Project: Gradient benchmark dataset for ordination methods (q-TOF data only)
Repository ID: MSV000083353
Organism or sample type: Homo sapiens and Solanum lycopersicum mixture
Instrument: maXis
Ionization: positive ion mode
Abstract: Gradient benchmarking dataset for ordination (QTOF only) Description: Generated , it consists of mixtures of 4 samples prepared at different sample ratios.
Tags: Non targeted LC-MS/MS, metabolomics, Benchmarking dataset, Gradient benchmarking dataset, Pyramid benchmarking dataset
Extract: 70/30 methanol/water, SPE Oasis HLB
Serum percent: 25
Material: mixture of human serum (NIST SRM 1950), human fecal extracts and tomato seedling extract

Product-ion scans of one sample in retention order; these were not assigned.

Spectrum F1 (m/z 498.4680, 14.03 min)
BEGIN PEAKS
196.2032	25
197.2067	4
208.2066	100
209.2073	13
226.2184	16
227.2172	5
END PEAKS

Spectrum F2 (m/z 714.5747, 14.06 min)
BEGIN PEAKS
149.1302	3
161.1281	6
208.2028	3
233.2270	4
250.2511	14
254.2509	4
262.2530	100
263.2549	15
272.2594	6
277.2175	3
280.2604	13
435.2718	8
504.4789	4
516.4810	10
517.4901	6
518.4827	4
534.4893	5
535.4959	4
574.5118	4
601.5205	4
END PEAKS

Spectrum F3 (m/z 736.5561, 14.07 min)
BEGIN PEAKS
107.0832	48
113.0610	44
184.0711	100
201.1614	41
264.2661	46
280.2155	43
282.2746	61
283.2839	68
336.2852	60
342.2760	47
380.3164	41
464.2595	46
536.5312	42
594.4489	50
627.4417	43
END PEAKS

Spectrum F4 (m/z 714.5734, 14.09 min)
BEGIN PEAKS
233.2258	4
245.2260	5
250.2524	10
262.2527	100
263.2549	23
272.2590	5
280.2625	14
504.4772	3
516.4768	13
517.4814	4
518.4897	4
534.4860	7
535.4888	3
END PEAKS

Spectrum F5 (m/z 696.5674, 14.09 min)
BEGIN PEAKS
119.0834	4
194.9996	4
245.2272	4
250.2527	9
262.2525	100
263.2530	13
280.2610	12
326.3086	7
404.3433	4
516.4722	6
517.4760	6
522.5250	7
524.5031	10
535.4794	4
540.0069	4
552.5275	19
553.5462	9
597.5067	4
622.0364	5
694.5571	5
END PEAKS

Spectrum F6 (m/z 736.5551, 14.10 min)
BEGIN PEAKS
184.0724	28
282.2796	34
300.2927	28
320.2501	30
482.3109	100
554.5193	64
555.5126	37
556.4678	46
574.4777	29
END PEAKS

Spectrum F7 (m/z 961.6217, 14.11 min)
BEGIN PEAKS
347.0919	22
365.1040	28
681.3555	100
682.3585	64
683.3559	82
684.3673	42
736.5480	68
737.5402	41
799.5275	62
END PEAKS

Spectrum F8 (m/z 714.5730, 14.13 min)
BEGIN PEAKS
233.2259	4
245.2264	4
250.2522	10
262.2520	100
263.2552	18
272.2578	5
280.2626	12
504.4760	3
516.4761	13
517.4786	5
518.4909	4
534.4876	9
535.4915	3
END PEAKS

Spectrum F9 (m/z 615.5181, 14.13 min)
BEGIN PEAKS
105.0691	36
119.0827	34
121.0991	30
133.0971	32
135.1156	43
145.1016	46
147.1152	50
149.1306	53
161.1329	53
163.1527	39
173.1290	31
175.1458	37
182.0463	34
187.1484	33
203.1791	33
261.2243	94
262.2243	35
335.2599	79
337.2691	100
541.4639	33
597.4813	53
598.4854	41
END PEAKS

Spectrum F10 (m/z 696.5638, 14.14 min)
BEGIN PEAKS
245.2259	3
250.2517	14
251.2519	4
262.2521	100
263.2239	4
263.2532	19
264.2550	5
272.2570	7
280.2588	10
504.4735	4
516.4713	10
517.4786	5
518.4890	6
534.4733	3
552.5380	6
553.5283	6
622.0297	5
END PEAKS

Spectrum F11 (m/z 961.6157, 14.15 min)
BEGIN PEAKS
121.1032	9
336.2751	9
337.2791	8
338.2735	9
347.0699	11
365.1031	10
396.2300	8
405.1418	9
453.0394	8
521.2847	7
567.3988	7
681.2744	15
681.3438	93
682.3528	62
683.3572	100
684.3661	27
685.3643	10
734.5272	11
736.5283	24
737.5444	10
799.5318	23
END PEAKS

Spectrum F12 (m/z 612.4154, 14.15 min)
BEGIN PEAKS
91.0503	4
107.0830	5
109.0988	4
119.0831	4
123.1141	5
133.0977	12
161.1356	4
163.1485	5
173.1316	6
182.0486	100
183.0536	9
194.0504	8
196.0665	21
227.1661	5
250.1145	35
261.2214	5
335.2557	10
337.2733	9
544.3318	36
556.3328	21
557.3326	16
597.4830	6
END PEAKS

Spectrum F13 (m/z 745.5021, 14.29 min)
BEGIN PEAKS
184.0698	41
185.0712	16
243.0914	14
264.2397	12
283.1017	11
306.3162	12
391.2863	11
469.2849	12
491.2650	100
492.2668	19
495.2896	48
550.5131	32
551.5203	14
575.4880	14
601.4768	11
619.4701	11
743.6274	11
END PEAKS

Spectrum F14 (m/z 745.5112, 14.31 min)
BEGIN PEAKS
121.0955	5
123.0762	4
137.0946	4
175.1353	4
177.1040	3
184.0719	19
203.0552	4
233.1937	5
237.2263	3
240.0864	3
307.1951	4
307.2244	7
308.2301	4
308.2899	5
311.2639	5
339.2882	6
384.2641	4
469.2726	4
491.2598	100
492.2668	29
495.2920	42
496.2983	9
END PEAKS

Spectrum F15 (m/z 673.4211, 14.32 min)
BEGIN PEAKS
142.1235	5
156.1358	15
175.1298	6
184.0698	9
185.0686	5
189.1108	6
200.1618	6
243.1927	4
270.2810	7
284.2941	5
286.0349	5
302.8246	4
308.2957	100
309.2513	11
309.2955	17
334.0928	5
335.0951	7
335.2207	6
358.2830	5
391.2400	5
641.3762	8
671.4759	7
END PEAKS

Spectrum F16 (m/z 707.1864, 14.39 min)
BEGIN PEAKS
111.0833	23
134.9799	21
161.1340	31
169.0251	24
171.1172	27
184.0711	39
226.0495	23
285.0172	37
299.0692	22
355.0751	28
357.0610	31
359.0305	30
360.0274	30
361.0323	22
534.5165	22
575.4991	57
595.4724	39
596.4676	21
597.4856	100
598.4979	29
705.4330	31
705.4964	22
END PEAKS

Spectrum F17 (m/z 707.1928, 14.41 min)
BEGIN PEAKS
167.0532	21
223.0649	37
225.0491	47
283.0421	23
285.0077	37
287.0084	27
299.0631	73
300.0608	34
301.0600	69
303.0215	21
304.0175	25
355.0670	100
356.0733	71
357.0681	81
358.0704	45
359.0265	30
360.0254	36
361.0302	79
362.0325	23
373.0939	26
431.0915	27
597.4847	33
END PEAKS

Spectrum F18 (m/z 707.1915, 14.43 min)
BEGIN PEAKS
167.0530	17
223.0640	36
224.0637	18
225.0458	42
226.0450	15
285.0099	42
286.0119	24
287.0092	35
299.0604	46
300.0632	31
301.0604	34
355.0709	62
356.0691	60
357.0675	100
358.0651	34
359.0297	36
359.0670	17
360.0274	34
361.0247	41
362.0294	19
373.0962	14
431.0874	22
END PEAKS

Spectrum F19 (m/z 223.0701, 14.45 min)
BEGIN PEAKS
96.9358	53
132.9604	42
137.9639	13
155.9770	14
163.0330	14
164.9480	17
164.9896	13
169.0304	22
187.9668	12
190.9992	100
207.0324	69
209.0135	86
210.0131	26
214.9872	24
END PEAKS

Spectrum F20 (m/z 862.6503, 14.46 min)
BEGIN PEAKS
252.2691	10
253.2742	3
264.2682	100
265.2721	18
282.2812	16
502.4961	7
520.5097	35
521.5069	10
844.6155	5
845.6196	3
END PEAKS

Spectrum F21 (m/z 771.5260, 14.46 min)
BEGIN PEAKS
97.0279	6
127.0371	5
135.1154	5
179.1411	6
184.0717	11
217.1928	6
243.0814	7
277.1780	6
309.2419	10
313.2755	12
335.2619	8
336.2622	5
364.3128	5
365.3220	5
471.2842	6
493.2783	100
494.2781	13
495.2807	8
519.2919	44
520.2907	20
632.5582	5
769.4931	10
END PEAKS

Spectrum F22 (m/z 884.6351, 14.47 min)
BEGIN PEAKS
147.1171	5
184.0765	3
236.0968	5
323.2786	8
330.1725	4
332.1855	4
341.2830	11
342.2898	5
357.2787	17
358.2818	7
384.2341	4
492.3118	9
494.3295	100
495.2935	5
495.3351	17
END PEAKS

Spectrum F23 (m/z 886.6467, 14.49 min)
BEGIN PEAKS
163.1451	4
169.0907	4
196.0728	4
199.9853	4
341.2857	13
345.1426	4
357.2812	18
376.1756	4
494.3277	100
495.3317	21
496.3341	7
771.4916	5
850.5921	5
851.6200	4
884.6051	43
END PEAKS

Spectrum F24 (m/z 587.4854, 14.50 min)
BEGIN PEAKS
95.0851	48
107.0819	38
109.1004	71
119.0846	51
121.0998	93
133.0990	66
135.1159	100
145.1011	38
147.1136	37
159.1156	43
161.1333	48
163.1482	51
189.1630	47
219.2095	47
261.2237	59
307.2295	43
309.2429	98
335.2590	77
337.2731	61
495.4214	60
569.4554	86
570.4658	36
END PEAKS

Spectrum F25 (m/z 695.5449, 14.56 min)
BEGIN PEAKS
89.0611	42
135.1181	51
161.1318	42
190.8949	55
245.1357	40
262.2491	53
357.1502	52
412.2520	40
522.5073	43
552.5311	100
693.4404	73
END PEAKS

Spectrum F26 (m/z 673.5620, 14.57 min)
BEGIN PEAKS
145.1012	12
147.1181	5
149.1325	5
161.1289	5
199.1477	5
201.1638	4
213.1625	4
215.1806	6
227.1440	8
245.1523	20
247.1694	6
247.2415	5
259.1697	4
309.2585	55
310.2623	11
319.2413	7
337.2516	43
338.2561	9
355.2630	100
356.2671	20
357.2793	6
373.2699	8
END PEAKS

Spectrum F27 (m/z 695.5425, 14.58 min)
BEGIN PEAKS
121.0571	21
131.0895	20
181.0949	19
321.2474	32
323.2422	23
323.2696	21
326.3087	21
337.2369	37
395.2109	37
395.2561	100
396.2655	35
445.2866	20
552.5346	65
553.5569	25
675.5943	22
693.5022	29
END PEAKS

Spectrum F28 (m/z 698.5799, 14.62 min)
BEGIN PEAKS
121.0967	3
184.0719	17
245.2294	4
250.2538	11
256.2675	4
262.2521	100
263.2542	27
264.2613	5
280.2601	16
281.2699	4
502.4860	4
518.4930	6
680.5583	5
695.4392	4
695.5245	20
696.5226	17
END PEAKS

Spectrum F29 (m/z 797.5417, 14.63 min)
BEGIN PEAKS
103.0330	3
184.0716	4
243.0854	4
335.2579	3
336.2564	4
497.3093	5
498.3091	3
519.2232	5
519.2941	100
520.2944	26
521.2916	4
538.5143	3
794.5634	4
795.5765	3
END PEAKS

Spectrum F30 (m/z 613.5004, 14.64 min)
BEGIN PEAKS
107.0839	28
109.1006	49
121.1009	52
123.1170	38
131.0848	55
133.0974	47
135.1164	38
145.0996	28
147.1166	53
159.1173	38
161.1356	30
175.1484	31
189.1656	31
201.1658	27
243.2104	28
259.2048	67
261.2217	75
335.2592	100
336.2635	35
337.2715	34
521.4302	33
595.4728	50
END PEAKS
